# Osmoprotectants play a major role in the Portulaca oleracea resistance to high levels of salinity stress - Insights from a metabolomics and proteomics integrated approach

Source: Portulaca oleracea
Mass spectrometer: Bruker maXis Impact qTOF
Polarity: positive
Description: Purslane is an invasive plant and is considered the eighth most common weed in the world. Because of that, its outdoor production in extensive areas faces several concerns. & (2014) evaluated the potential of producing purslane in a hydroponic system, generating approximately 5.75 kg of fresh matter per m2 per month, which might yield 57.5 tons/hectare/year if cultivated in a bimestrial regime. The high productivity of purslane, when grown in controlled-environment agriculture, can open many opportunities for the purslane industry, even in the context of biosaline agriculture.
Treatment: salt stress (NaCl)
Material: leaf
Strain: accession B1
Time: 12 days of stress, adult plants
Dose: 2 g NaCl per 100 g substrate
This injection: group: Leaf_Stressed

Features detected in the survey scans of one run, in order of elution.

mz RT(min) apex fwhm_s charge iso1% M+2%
962.526 5.81 2.0e3 12 - - -
781.058 5.81 1.1e3 6 - - -
803.636 5.81 9.0e2 11 - - -
1010.737 5.81 9.0e2 3 - - -
1007.714 5.82 1.0e3 9 - - -
719.855 5.82 9.6e2 39 - - -
565.566 5.82 8.9e2 9 - - -
934.504 5.82 8.8e2 7 - - -
1052.500 5.82 8.2e2 9 - - -
341.306 5.83 1.4e3 11 - - -
894.039 5.83 1.3e3 9 - - -
925.663 5.83 1.1e3 70 2 98 -
908.525 5.84 1.7e3 12 - - -
875.303 5.84 1.1e3 15 - - -
872.577 5.84 1.1e3 5 - - -
981.519 5.84 1.0e3 8 - - -
855.286 5.84 9.0e2 18 - - -
1002.757 5.84 8.8e2 11 - - -
926.533 5.84 8.8e2 9 - - -
1045.484 5.84 8.1e2 4 - - -
797.579 5.85 1.2e3 133 - - -
939.533 5.85 1.2e3 10 1 79 69
345.134 5.85 8.9e2 5 - - -
894.315 5.85 1.3e3 35 - - -
976.497 5.86 1.2e3 11 1 81 75
936.524 5.86 1.1e3 12 - - -
954.526 5.86 8.1e2 6 - - -
1012.725 5.86 8.1e2 5 - - -
891.528 5.87 1.8e3 11 - - -
1440.933 5.87 1.7e3 11 1 62 -
1438.929 5.87 1.5e3 14 - - -
933.500 5.87 1.5e3 11 - - -
909.529 5.87 1.2e3 11 - - -
509.849 5.87 1.1e3 12 - - -
963.528 5.87 1.0e3 11 - - -
1284.818 5.87 9.8e2 10 - - -
983.703 5.87 8.4e2 22 - - -
871.573 5.88 1.3e3 14 - - -
951.514 5.88 1.0e3 8 1 88 -
461.363 5.88 9.2e2 14 - - -
999.485 5.88 9.0e2 6 - - -
778.569 5.89 8.8e2 4 - - -
297.879 5.90 1.4e3 10 - - -
369.374 5.90 8.5e2 2 - - -
391.353 5.90 1.5e3 10 - - -
309.352 5.90 1.4e3 9 - - -
797.913 5.90 1.1e3 8 - - -
932.678 5.90 1.1e3 24 - - -
1521.971 5.90 9.7e2 41 - - -
486.306 5.91 8.7e2 20 - - -
490.858 5.92 8.5e2 7 - - -
700.552 5.94 1.4e3 26 - - -
684.202 5.94 8.5e2 5 - - -
681.493 5.95 1.1e3 32 - - -
1070.766 5.95 8.8e2 3 - - -
602.478 5.96 1.7e3 11 - - -
354.284 5.96 1.2e3 15 - - -
797.246 5.96 1.0e3 18 - - -
777.898 5.96 9.3e2 11 - - -
580.545 5.97 1.2e3 11 1 57 -
683.574 5.97 9.8e2 26 - - -
461.363 5.97 9.2e2 14 - - -
295.301 5.97 8.8e2 5 - - -
585.501 5.98 1.6e3 12 - - -
473.829 5.98 1.1e3 9 - - -
367.113 5.98 9.0e2 4 - - -
345.139 5.99 1.1e3 7 - - -
839.100 5.99 9.5e2 26 - - -
571.389 5.99 8.1e2 3 - - -
913.997 6.00 1.1e3 15 - - -
841.651 6.00 1.5e3 12 - - -
603.477 6.00 9.2e2 6 - - -
586.540 6.02 2.3e3 12 1 54 -
551.503 6.02 1.2e3 13 - - -
699.548 6.03 1.8e3 44 - - -
300.896 6.03 1.3e3 11 - - -
1013.226 6.03 1.1e3 18 - - -
424.897 6.03 1.0e3 13 - - -
353.267 6.03 9.9e2 9 - - -
315.156 6.03 8.9e2 20 - - -
545.508 6.04 1.9e3 13 - - -
872.637 6.04 1.5e3 10 1 69 -
720.525 6.04 1.0e3 5 - - -
314.279 6.04 8.7e2 4 - - -
816.593 6.05 1.0e3 25 - - -
840.647 6.06 2.1e3 12 - - -
700.841 6.06 1.0e3 14 - - -
586.504 6.06 9.2e2 3 - - -
569.513 6.06 9.1e2 8 - - -
662.148 6.06 8.2e2 3 - - -
955.184 6.07 1.2e3 46 - - -
874.638 6.07 9.8e2 18 - - -
299.258 6.07 9.4e2 10 - - -
549.408 6.07 8.2e2 8 - - -
781.058 6.08 8.3e2 16 - - -
1071.267 6.09 9.9e2 8 - - -
868.122 6.09 9.4e2 7 - - -
306.894 6.09 9.3e2 22 - - -
835.939 6.09 9.0e2 31 - - -
546.512 6.09 1.4e3 10 - - -
642.804 6.10 1.0e3 4 - - -
778.567 6.10 9.8e2 19 - - -
828.692 6.11 2.1e3 11 - - -
431.241 6.11 9.6e2 6 - - -
438.380 6.11 8.9e2 24 - - -
739.537 6.11 8.2e2 14 - - -
829.696 6.14 1.1e3 12 - - -
866.649 6.14 1.1e3 14 - - -
777.898 6.14 8.8e2 5 - - -
308.194 6.14 9.2e2 9 - - -
803.581 6.14 9.0e2 11 1 66 -
297.243 6.14 8.3e2 9 - - -
700.509 6.17 9.9e2 11 - - -
962.684 6.17 8.9e2 14 - - -
489.313 6.18 1.3e3 11 - - -
836.610 6.18 1.3e3 26 - - -
388.254 6.18 1.1e3 108 - - -
430.913 6.18 1.0e3 20 - - -
474.343 6.18 9.1e2 9 - - -
874.969 6.19 1.2e3 19 - - -
461.363 6.19 9.7e2 49 - - -
495.832 6.19 1.1e3 27 - - -
868.123 6.19 1.0e3 4 - - -
322.951 6.19 1.0e3 5 - - -
473.829 6.19 1.0e3 27 - - -
509.847 6.19 9.8e2 2 - - -
322.916 6.19 9.6e2 6 - - -
801.658 6.19 9.4e2 10 - - -
952.693 6.19 9.2e2 61 - - -
1042.247 6.19 9.2e2 9 - - -
379.014 6.20 1.5e3 3 - - -
855.955 6.20 9.1e2 18 - - -
623.455 6.20 8.3e2 8 - - -
758.222 6.20 8.2e2 15 - - -
954.683 6.21 1.0e3 29 - - -
821.584 6.22 1.6e3 15 - - -
372.320 6.22 1.3e3 67 - - -
751.535 6.22 1.2e3 20 - - -
984.206 6.22 9.1e2 14 - - -
805.603 6.23 1.3e3 4 - - -
341.305 6.23 1.1e3 6 - - -
797.245 6.23 9.8e2 14 - - -
339.290 6.24 1.9e3 8 1 38 -
577.519 6.24 1.4e3 12 - - -
800.655 6.24 1.2e3 17 - - -
983.704 6.24 9.6e2 7 - - -
797.913 6.24 9.1e2 10 - - -
822.588 6.24 9.0e2 11 - - -
878.813 6.24 8.4e2 10 - - -
595.531 6.25 9.6e2 13 - - -
359.316 6.26 9.3e2 8 - - -
897.143 6.26 8.8e2 16 - - -
910.674 6.27 2.3e3 11 1 61 30
952.357 6.27 1.0e3 7 - - -
522.598 6.28 9.3e2 3 - - -
926.163 6.29 9.8e2 28 - - -
874.725 6.29 1.8e3 12 - - -
739.201 6.29 8.8e2 3 - - -
894.315 6.29 8.7e2 5 - - -
984.711 6.29 8.4e2 7 - - -
378.900 6.30 8.4e2 26 - - -
623.029 6.31 8.7e2 5 - - -
322.914 6.33 8.7e2 3 - - -
817.262 6.34 9.1e2 16 - - -
839.100 6.35 9.2e2 7 - - -
817.652 6.37 1.4e3 17 - - -
983.704 6.37 1.0e3 7 - - -
894.317 6.37 9.5e2 10 - - -
1129.308 6.37 9.0e2 7 - - -
562.535 6.39 2.3e3 11 - - -
664.463 6.39 8.1e2 17 - - -
932.681 6.39 9.6e2 5 - - -
797.246 6.39 9.1e2 14 - - -
867.621 6.39 8.2e2 23 1 74 -
778.568 6.39 8.0e2 9 - - -
875.304 6.40 9.5e2 20 - - -
354.284 6.41 1.0e3 18 - - -
552.433 6.41 8.2e2 13 - - -
700.843 6.42 1.1e3 62 - - -
868.121 6.42 9.0e2 9 2 67 -
933.011 6.43 1.1e3 52 3 87 -
855.287 6.43 8.9e2 17 3 133 -
991.387 6.43 8.7e2 7 - - -
1042.245 6.43 8.6e2 13 2 70 -
406.330 6.44 8.6e2 6 - - -
429.373 6.44 1.5e3 10 - - -
424.897 6.44 1.1e3 13 - - -
1042.245 6.45 8.6e2 13 - - -
353.266 6.46 1.1e3 44 - - -
324.152 6.46 9.0e2 8 - - -
661.812 6.46 8.4e2 5 - - -
972.041 6.47 9.0e2 10 - - -
781.058 6.47 8.3e2 8 - - -
770.642 6.48 1.8e3 16 - - -
829.553 6.48 1.4e3 14 - - -
803.585 6.48 1.2e3 18 - - -
787.671 6.48 1.0e3 10 - - -
828.548 6.48 1.0e3 10 - - -
831.555 6.48 8.7e2 7 - - -
299.259 6.48 8.1e2 4 - - -
